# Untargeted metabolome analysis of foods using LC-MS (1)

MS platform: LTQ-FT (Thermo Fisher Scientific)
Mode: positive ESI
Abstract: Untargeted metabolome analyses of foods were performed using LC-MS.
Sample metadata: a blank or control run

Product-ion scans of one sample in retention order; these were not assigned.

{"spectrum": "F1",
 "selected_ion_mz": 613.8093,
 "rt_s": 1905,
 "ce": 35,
 "ms2": [[595.361,100],[604.158,53],[335.020,53],[596.108,29],[559.825,27],[567.455,25]]}

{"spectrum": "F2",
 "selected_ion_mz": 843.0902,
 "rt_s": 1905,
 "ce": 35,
 "ms2": [[820.299,100],[830.153,30],[828.541,22],[748.436,18],[773.296,17],[817.516,10],[825.461,9]]}

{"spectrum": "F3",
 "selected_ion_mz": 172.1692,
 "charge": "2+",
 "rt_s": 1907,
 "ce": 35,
 "ms2": [[130.893,100],[154.059,39],[88.850,5],[155.059,4],[148.839,4]]}

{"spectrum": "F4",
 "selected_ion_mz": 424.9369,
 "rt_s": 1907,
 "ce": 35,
 "ms2": [[405.165,100],[368.063,50],[268.871,32],[173.096,27],[409.431,26],[388.942,25],[268.184,24],[407.403,16]]}

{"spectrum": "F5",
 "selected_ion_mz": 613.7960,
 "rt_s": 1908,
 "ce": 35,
 "ms2": [[455.412,100],[533.684,34],[596.216,34]]}

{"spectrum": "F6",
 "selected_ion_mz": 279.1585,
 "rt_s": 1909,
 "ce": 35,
 "ms2": [[204.905,100],[167.022,8],[178.872,5]]}

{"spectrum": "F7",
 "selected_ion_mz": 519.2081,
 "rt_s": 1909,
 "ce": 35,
 "ms2": [[482.932,100],[501.978,58]]}

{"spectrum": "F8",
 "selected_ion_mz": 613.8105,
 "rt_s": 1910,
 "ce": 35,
 "ms2": [[586.992,100],[485.257,90],[577.900,90],[471.204,78],[356.077,60],[599.930,37],[357.267,26]]}

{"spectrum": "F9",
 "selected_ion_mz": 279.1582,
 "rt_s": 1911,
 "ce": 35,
 "ms2": [[204.849,100],[149.010,13],[166.887,12],[223.009,5]]}

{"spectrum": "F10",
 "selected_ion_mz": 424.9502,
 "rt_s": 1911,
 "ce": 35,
 "ms2": [[306.164,100],[379.233,91],[402.314,90],[341.735,81],[407.408,61],[138.838,54],[339.231,52]]}

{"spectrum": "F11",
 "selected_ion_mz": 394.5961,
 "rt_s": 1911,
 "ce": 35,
 "ms2": [[353.137,100],[209.264,41],[317.060,33],[377.295,32],[350.000,32],[258.274,27],[338.720,20],[297.152,14]]}

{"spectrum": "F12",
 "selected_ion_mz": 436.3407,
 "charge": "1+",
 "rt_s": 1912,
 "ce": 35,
 "ms2": [[391.122,100],[390.488,29],[419.179,6]]}

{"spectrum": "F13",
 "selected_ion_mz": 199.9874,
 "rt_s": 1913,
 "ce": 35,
 "ms2": [[158.889,100]]}

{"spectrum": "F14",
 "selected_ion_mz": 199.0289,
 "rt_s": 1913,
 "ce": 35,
 "ms2": [[157.991,100],[111.028,36],[180.980,21],[96.114,13],[94.982,12],[115.071,11],[96.907,10],[162.965,10],[74.006,9],[153.844,9],[68.983,7],[100.080,6],[138.025,5],[107.068,4]]}

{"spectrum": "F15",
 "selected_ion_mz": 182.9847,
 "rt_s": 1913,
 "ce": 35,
 "ms2": [[141.820,100]]}

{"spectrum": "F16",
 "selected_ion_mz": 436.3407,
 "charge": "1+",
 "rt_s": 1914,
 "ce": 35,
 "ms2": [[391.048,100]]}

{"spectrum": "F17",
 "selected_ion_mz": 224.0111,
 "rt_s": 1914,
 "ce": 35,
 "ms2": [[182.952,100],[207.115,37],[207.966,6],[153.069,5]]}

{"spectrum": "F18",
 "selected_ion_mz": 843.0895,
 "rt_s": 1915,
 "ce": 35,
 "ms2": [[806.750,100]]}

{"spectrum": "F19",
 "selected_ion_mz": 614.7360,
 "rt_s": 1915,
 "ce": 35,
 "ms2": [[294.467,100]]}

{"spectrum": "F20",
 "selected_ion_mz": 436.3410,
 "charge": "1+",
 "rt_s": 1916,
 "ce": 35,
 "ms2": [[390.984,100]]}

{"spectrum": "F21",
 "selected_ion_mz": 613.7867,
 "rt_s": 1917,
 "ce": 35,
 "ms2": [[462.072,100],[495.431,86],[529.059,76],[417.198,57],[470.398,38]]}

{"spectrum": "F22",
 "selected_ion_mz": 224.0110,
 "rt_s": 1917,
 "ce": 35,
 "ms2": [[182.976,100],[207.239,37],[200.831,10],[208.099,6]]}

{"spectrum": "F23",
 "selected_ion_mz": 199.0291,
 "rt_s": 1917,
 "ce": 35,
 "ms2": [[157.972,100],[181.184,15],[96.965,13],[128.128,12],[82.892,10],[124.991,9],[78.890,9],[107.074,7],[142.915,7],[111.121,5]]}

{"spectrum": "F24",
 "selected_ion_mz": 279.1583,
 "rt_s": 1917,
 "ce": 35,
 "ms2": [[204.964,100],[261.155,20],[166.826,12],[235.225,11],[156.107,8],[236.860,6]]}

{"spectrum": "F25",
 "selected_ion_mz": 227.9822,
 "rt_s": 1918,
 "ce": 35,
 "ms2": [[186.919,100],[211.173,15],[219.026,6],[184.207,5],[190.858,5],[108.939,4]]}

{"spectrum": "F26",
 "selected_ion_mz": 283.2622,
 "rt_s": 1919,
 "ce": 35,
 "ms2": [[265.128,100],[247.274,80],[176.880,18],[163.110,17],[213.176,12],[94.954,12],[242.148,12],[85.001,11],[227.192,11],[121.138,11],[149.132,11],[128.977,9],[250.986,8],[122.916,6]]}

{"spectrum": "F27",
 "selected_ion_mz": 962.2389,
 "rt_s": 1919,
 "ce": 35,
 "ms2": [[409.586,100],[653.659,20]]}

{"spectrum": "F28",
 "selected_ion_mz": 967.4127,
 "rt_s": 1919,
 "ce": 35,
 "ms2": [[949.358,100],[909.060,19],[884.142,9]]}

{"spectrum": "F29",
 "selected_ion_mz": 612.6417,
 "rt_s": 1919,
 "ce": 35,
 "ms2": [[571.102,100],[355.334,60]]}

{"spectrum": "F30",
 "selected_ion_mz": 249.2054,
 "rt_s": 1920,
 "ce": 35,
 "ms2": [[172.988,100],[230.981,18],[114.874,17],[116.976,16],[174.998,14],[193.112,11],[202.808,10],[100.933,7],[114.118,5],[133.025,4]]}

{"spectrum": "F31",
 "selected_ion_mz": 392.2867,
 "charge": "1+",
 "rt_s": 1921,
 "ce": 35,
 "ms2": [[149.098,100],[150.025,91],[279.808,33],[278.808,20],[167.021,15],[350.812,8],[375.270,7],[261.778,6],[167.995,6],[260.777,4]]}

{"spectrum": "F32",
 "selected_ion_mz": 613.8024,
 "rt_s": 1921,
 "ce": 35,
 "ms2": [[594.644,100],[221.271,92],[596.056,69]]}

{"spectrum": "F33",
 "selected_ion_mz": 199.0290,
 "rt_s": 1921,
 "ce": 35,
 "ms2": [[158.051,100],[181.083,21],[96.923,13],[111.080,10],[170.839,8],[122.956,7],[83.074,7]]}

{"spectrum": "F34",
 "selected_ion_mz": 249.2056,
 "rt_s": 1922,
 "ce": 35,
 "ms2": [[172.988,100],[175.219,15],[231.163,12],[202.929,12]]}

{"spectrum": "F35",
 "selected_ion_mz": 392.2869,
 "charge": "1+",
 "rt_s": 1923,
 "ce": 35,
 "ms2": [[148.953,100],[150.024,80],[279.037,18],[375.265,17],[350.785,10],[302.916,10],[280.070,10],[166.940,8],[259.784,6],[332.328,6],[167.843,6],[160.797,5],[348.813,4]]}

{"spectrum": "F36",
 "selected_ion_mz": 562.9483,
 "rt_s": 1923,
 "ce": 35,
 "ms2": [[498.859,100],[544.999,61],[519.047,48],[483.108,17]]}

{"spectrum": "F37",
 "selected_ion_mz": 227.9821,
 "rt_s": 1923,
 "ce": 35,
 "ms2": [[186.817,100],[209.254,5],[210.093,5],[211.001,5]]}

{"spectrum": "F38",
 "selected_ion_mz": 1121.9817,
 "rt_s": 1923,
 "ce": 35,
 "ms2": [[990.204,100],[890.011,29],[790.095,8],[1078.891,7]]}

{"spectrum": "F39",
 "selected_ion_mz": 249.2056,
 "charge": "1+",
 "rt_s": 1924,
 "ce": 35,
 "ms2": [[173.058,100],[231.061,17],[114.942,15],[116.992,8],[193.110,6],[203.025,5],[174.796,5]]}

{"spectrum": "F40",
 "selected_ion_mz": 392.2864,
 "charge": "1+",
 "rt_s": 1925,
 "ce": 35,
 "ms2": [[149.027,100],[167.103,80],[259.843,39],[375.304,36],[356.992,34],[261.174,32],[346.180,15],[351.053,13],[351.853,12]]}

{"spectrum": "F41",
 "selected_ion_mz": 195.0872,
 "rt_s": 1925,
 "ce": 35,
 "ms2": [[138.055,100],[153.964,7],[176.876,4]]}

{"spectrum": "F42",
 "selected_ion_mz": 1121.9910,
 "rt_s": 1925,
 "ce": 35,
 "ms2": [[990.057,100],[878.264,38],[890.181,22],[746.138,15],[666.256,10],[555.845,5],[508.034,4],[990.939,4]]}

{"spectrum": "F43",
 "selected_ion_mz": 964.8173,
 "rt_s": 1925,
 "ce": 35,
 "ms2": [[949.667,100],[923.277,99]]}

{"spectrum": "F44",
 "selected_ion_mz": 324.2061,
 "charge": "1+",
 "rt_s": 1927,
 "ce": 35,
 "ms2": [[268.226,100]]}

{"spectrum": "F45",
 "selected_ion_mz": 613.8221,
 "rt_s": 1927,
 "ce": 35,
 "ms2": [[568.168,100],[507.000,48],[361.322,37],[606.914,27],[509.767,27],[460.303,16],[594.109,13]]}

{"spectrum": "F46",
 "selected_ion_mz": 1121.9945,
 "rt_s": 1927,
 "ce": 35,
 "ms2": [[889.967,100],[990.102,82],[878.040,72],[666.594,54],[658.161,35],[879.138,19],[991.029,15],[653.948,14],[790.306,14],[320.754,6],[778.322,5]]}

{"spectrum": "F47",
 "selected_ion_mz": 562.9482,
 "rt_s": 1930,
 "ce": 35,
 "ms2": [[545.832,100],[350.986,81],[487.071,36]]}

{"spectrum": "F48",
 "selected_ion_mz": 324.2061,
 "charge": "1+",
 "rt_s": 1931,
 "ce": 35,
 "ms2": [[268.167,100]]}

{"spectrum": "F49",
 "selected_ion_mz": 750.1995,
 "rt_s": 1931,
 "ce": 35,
 "ms2": [[681.733,100],[717.527,47],[547.851,23]]}

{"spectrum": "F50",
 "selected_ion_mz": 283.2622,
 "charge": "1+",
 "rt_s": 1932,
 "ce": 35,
 "ms2": [[264.966,100],[247.251,20],[167.006,16],[243.050,10],[177.063,9],[120.947,9],[132.864,8],[209.148,6],[236.990,5],[90.931,5],[89.009,4]]}

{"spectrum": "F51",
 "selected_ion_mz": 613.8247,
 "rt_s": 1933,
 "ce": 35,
 "ms2": [[553.947,100],[203.778,51]]}

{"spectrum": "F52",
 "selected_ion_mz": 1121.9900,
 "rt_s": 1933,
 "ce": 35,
 "ms2": [[990.031,100],[890.250,33],[759.523,32],[878.677,27],[889.624,17],[778.220,17],[655.252,13],[766.770,11],[443.303,10],[990.782,9],[675.254,7],[876.260,6],[870.003,5]]}

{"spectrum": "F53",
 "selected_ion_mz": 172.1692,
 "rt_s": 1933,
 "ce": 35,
 "ms2": [[130.910,100],[154.016,11],[148.888,6],[155.094,5]]}

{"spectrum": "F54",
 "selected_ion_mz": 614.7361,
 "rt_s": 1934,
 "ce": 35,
 "ms2": [[596.985,100],[596.040,44],[558.985,34],[571.292,21]]}

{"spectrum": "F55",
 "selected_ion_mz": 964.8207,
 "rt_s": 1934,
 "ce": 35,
 "ms2": [[964.438,100]]}

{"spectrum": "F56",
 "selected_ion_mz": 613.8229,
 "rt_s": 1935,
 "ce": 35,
 "ms2": [[521.286,100]]}

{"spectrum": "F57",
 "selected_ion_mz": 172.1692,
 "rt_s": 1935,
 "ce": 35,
 "ms2": [[130.882,100],[154.037,78],[102.908,8],[90.056,6]]}

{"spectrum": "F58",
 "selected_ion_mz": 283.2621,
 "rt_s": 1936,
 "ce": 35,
 "ms2": [[265.244,100],[247.308,40],[165.104,25],[120.917,14],[134.865,13],[110.922,13],[123.001,11],[148.984,9],[128.899,7],[223.219,7],[109.119,6],[230.825,5],[205.134,5]]}

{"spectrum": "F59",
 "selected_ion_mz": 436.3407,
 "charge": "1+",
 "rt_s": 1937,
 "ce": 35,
 "ms2": [[391.040,100],[394.712,4],[149.060,4]]}

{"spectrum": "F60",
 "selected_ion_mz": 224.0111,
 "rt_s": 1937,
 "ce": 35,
 "ms2": [[182.816,100],[207.052,31],[164.096,12],[201.117,10],[206.084,9],[208.139,9],[222.000,6]]}
